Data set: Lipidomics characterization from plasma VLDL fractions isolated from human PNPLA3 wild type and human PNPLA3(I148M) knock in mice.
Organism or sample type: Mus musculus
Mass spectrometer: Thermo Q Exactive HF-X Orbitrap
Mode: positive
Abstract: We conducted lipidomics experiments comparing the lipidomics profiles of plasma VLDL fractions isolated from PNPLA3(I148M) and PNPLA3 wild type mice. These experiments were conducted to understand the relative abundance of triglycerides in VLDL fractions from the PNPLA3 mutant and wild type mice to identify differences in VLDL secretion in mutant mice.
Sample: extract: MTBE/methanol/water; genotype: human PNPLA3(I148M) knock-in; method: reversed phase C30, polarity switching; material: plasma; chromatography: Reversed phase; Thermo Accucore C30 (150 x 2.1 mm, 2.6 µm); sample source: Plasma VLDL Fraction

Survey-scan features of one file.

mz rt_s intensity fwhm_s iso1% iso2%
327.1774 1523 1.7e6 6 - -
325.1981 1523 1.6e6 9 - -
323.1825 1523 1.4e6 8 - -
345.2760 1523 1.2e6 6 - -
237.1346 1523 1.2e6 7 - -
254.1612 1523 1.2e6 7 - -
295.1876 1523 1.1e6 27 - -
255.1563 1523 1.1e6 29 - -
215.1140 1523 1.0e6 9 - -
367.1704 1523 1.0e6 7 - -
268.1403 1523 9.9e5 7 - -
269.1719 1523 9.6e5 25 - -
323.1452 1523 9.2e5 9 - -
313.1980 1523 9.1e5 11 - -
363.2250 1523 8.8e5 5 - -
321.2032 1523 8.5e5 9 - -
297.1669 1523 8.0e5 9 - -
335.2187 1523 7.9e5 9 - -
367.2086 1523 7.7e5 6 - -
249.1709 1523 7.6e5 10 - -
307.1876 1523 7.6e5 9 - -
243.1115 1523 6.8e5 63 - -
427.2416 1523 6.8e5 6 - -
351.1770 1523 6.8e5 7 - -
349.2345 1523 6.5e5 10 - -
288.9218 1523 6.5e5 5 - -
455.2358 1523 6.1e5 7 - -
223.1918 1523 5.9e6 5 11 -
221.1398 1523 3.4e6 7 11 -
252.1443 1523 3.2e6 6 8 -
207.1242 1523 2.6e6 6 8 -
235.1554 1523 2.4e6 6 10 -
365.2408 1523 1.7e6 5 - -
337.2344 1523 1.4e6 9 - -
240.1455 1523 1.3e6 8 - -
309.2031 1523 1.2e6 8 - -
285.1669 1523 1.2e6 10 - -
337.1981 1523 1.1e6 6 19 -
265.2134 1523 1.1e6 8 - -
293.1719 1523 1.1e6 9 - -
353.2294 1523 8.3e5 14 - -
205.1701 1523 8.1e5 7 - -
212.1518 1523 8.0e5 6 - -
249.1547 1523 7.5e5 9 - -
362.1509 1523 7.4e5 125 - -
283.1875 1523 7.0e5 25 - -
303.1565 1523 6.4e5 6 - -
252.1817 1523 6.1e5 6 - -
265.1771 1523 6.0e5 12 - -
209.1762 1524 4.8e7 6 12 1
323.2188 1524 1.6e6 10 15 -
238.1663 1524 1.6e6 6 - -
331.2602 1524 1.3e6 8 - -
246.1013 1524 9.9e5 9 24 -
213.1709 1524 8.6e5 19 - -
210.1734 1524 7.0e5 6 - -
230.1238 1525 1.5e6 9 - -
253.1770 1525 1.1e6 7 - -
261.0657 1526 9.0e5 12 - -
224.1508 1526 8.8e5 12 - -
281.2335 1526 7.1e5 15 - -
295.2239 1526 6.6e5 19 - -
211.0927 1526 6.5e5 12 - -
243.1564 1527 2.0e6 9 - -
225.1460 1527 1.0e6 12 - -
271.1876 1527 9.1e5 28 - -
215.1616 1527 8.5e5 12 - -
239.1866 1528 1.1e7 13 14 -
255.2178 1528 2.7e6 11 13 -
333.2395 1528 1.2e6 16 16 -
221.1761 1530 8.7e5 22 - -
235.1302 1531 2.0e6 15 - -
379.0135 1531 8.1e5 7 - -
241.2022 1531 4.9e6 14 14 -
297.2032 1531 1.7e6 17 - -
267.1927 1531 1.6e6 18 - -
249.1458 1531 7.8e5 16 - -
226.1741 1532 7.7e6 14 6 -
265.2386 1532 1.1e6 16 18 -
226.1678 1532 1.0e6 16 - -
335.2552 1532 7.6e5 19 - -
203.1504 1534 1.0e6 24 - -
225.1710 1535 6.8e7 14 - -
245.1720 1536 3.1e6 16 - -
227.1865 1536 1.7e6 18 12 -
257.1720 1536 1.2e6 16 10 13
227.0702 1537 2.3e6 27 10 -
227.1613 1537 1.2e6 25 - -
251.2230 1537 1.0e6 26 16 -
211.1166 1541 6.7e6 18 9 -
218.0714 1543 6.4e5 20 - -
245.0543 1545 7.3e5 28 - -
208.0395 1546 1.5e6 33 9 -
223.0700 1556 1.1e6 37 6 42
